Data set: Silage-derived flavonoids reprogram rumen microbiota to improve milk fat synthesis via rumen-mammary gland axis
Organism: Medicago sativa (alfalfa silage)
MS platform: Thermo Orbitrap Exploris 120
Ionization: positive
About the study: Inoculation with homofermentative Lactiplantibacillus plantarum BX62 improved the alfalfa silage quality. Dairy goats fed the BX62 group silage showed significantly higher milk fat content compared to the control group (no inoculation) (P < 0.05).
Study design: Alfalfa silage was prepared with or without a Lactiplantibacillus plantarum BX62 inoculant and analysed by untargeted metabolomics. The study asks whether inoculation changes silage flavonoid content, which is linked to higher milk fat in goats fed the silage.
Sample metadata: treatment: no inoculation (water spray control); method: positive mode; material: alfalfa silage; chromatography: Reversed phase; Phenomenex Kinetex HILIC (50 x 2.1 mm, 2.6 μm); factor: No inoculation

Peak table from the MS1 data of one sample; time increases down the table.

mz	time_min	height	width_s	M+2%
859.6343	5.15	2.9e6	2	-
521.4040	5.15	2.9e6	3	-
226.2160	5.15	1.7e6	3	-
128.1432	5.15	1.7e6	6	-
629.4028	5.15	1.5e6	2	-
593.3086	5.16	5.0e6	2	-
673.5875	5.16	4.7e6	3	-
425.3411	5.16	4.4e6	3	-
420.3468	5.16	4.1e6	2	-
968.7660	5.16	2.5e6	4	-
881.6162	5.16	2.4e6	3	-
565.4052	5.16	1.6e6	3	-
720.5321	5.16	1.4e6	2	-
240.2321	5.16	1.3e6	3	-
212.2008	5.16	1.3e6	3	-
669.4959	5.16	1.3e6	3	-
569.4015	5.16	9.3e6	3	9
583.4137	5.16	7.8e6	7	-
547.4197	5.16	7.1e6	2	-
228.1956	5.16	6.4e6	2	-
653.1822	5.16	5.8e6	2	-
601.4225	5.16	3.7e6	5	-
755.5206	5.16	2.2e6	4	-
493.3888	5.16	2.1e6	4	-
582.4073	5.16	1.8e6	3	-
599.4103	5.16	1.7e6	5	-
689.3335	5.16	1.5e6	2	-
539.2652	5.16	1.3e6	2	-
573.4524	5.16	1.3e6	2	-
990.7503	5.16	1.3e6	3	-
477.3780	5.16	1.3e6	2	-
564.4467	5.17	9.9e6	3	-
592.4782	5.17	9.2e6	3	10
600.4166	5.17	5.4e6	2	-
610.5758	5.17	5.1e6	2	-
815.6076	5.17	4.1e6	2	-
349.3099	5.17	3.3e6	2	-
141.1020	5.17	2.9e6	6	-
837.5907	5.17	2.9e6	4	-
565.2800	5.17	2.4e6	2	-
677.3334	5.17	2.3e6	2	-
487.3779	5.17	2.0e6	3	-
427.3576	5.17	1.8e6	8	-
441.3724	5.17	1.7e6	2	-
575.4666	5.17	1.5e6	2	-
771.5822	5.18	4.1e6	2	-
579.2958	5.18	3.1e6	3	-
503.3369	5.18	2.5e6	8	-
503.3941	5.18	1.5e6	2	-
749.3915	5.18	4.6e6	2	28
548.4522	5.18	4.0e6	2	-
619.2905	5.18	2.3e6	3	-
860.6698	5.18	2.0e6	3	-
520.4223	5.18	2.0e6	2	-
785.4273	5.18	1.4e6	3	-
793.5635	5.19	6.1e6	2	-
816.6413	5.19	5.6e6	2	-
520.2435	5.19	3.5e6	2	-
1141.5550	5.19	2.9e6	2	-
361.3101	5.19	2.8e6	4	-
525.3760	5.19	2.5e6	3	-
133.9426	5.19	2.5e6	2	-
133.8193	5.19	2.0e6	4	-
557.2522	5.20	2.6e6	2	-
118.9498	5.20	1.7e6	2	-
749.5383	5.20	6.8e6	3	-
772.6157	5.20	4.7e6	3	-
765.5121	5.20	1.4e6	2	-
727.5559	5.21	1.7e6	3	-
801.4222	5.21	1.5e6	6	-
728.5893	5.22	5.5e6	3	-
705.5110	5.22	7.6e6	3	10
620.3001	5.22	3.2e6	4	-
786.6299	5.22	1.4e6	3	-
661.4850	5.24	7.9e6	3	-
684.5632	5.24	6.7e6	2	-
683.5286	5.24	2.3e6	4	-
607.3275	5.24	2.2e6	3	-
338.2684	5.24	1.3e6	2	-
639.5031	5.25	7.5e6	2	-
270.2791	5.25	2.3e6	2	-
786.5943	5.25	1.8e6	2	-
861.4803	5.25	1.7e6	3	-
393.2998	5.25	1.4e6	3	-
415.3416	5.25	1.2e6	3	-
334.3103	5.26	6.6e6	3	-
863.4937	5.26	3.9e6	3	22
411.3260	5.26	3.4e6	2	-
501.3947	5.26	2.9e6	3	-
566.4095	5.26	2.7e6	2	-
579.2942	5.26	2.6e6	2	-
713.3312	5.26	2.3e6	2	-
296.2374	5.26	2.1e6	3	-
579.2598	5.26	1.8e6	3	-
384.3263	5.26	1.7e6	2	-
494.3989	5.26	1.3e6	3	-
595.4769	5.26	9.4e6	3	-
617.4596	5.26	8.4e6	3	-
640.5357	5.26	6.0e6	3	14
775.4069	5.26	3.6e6	4	-
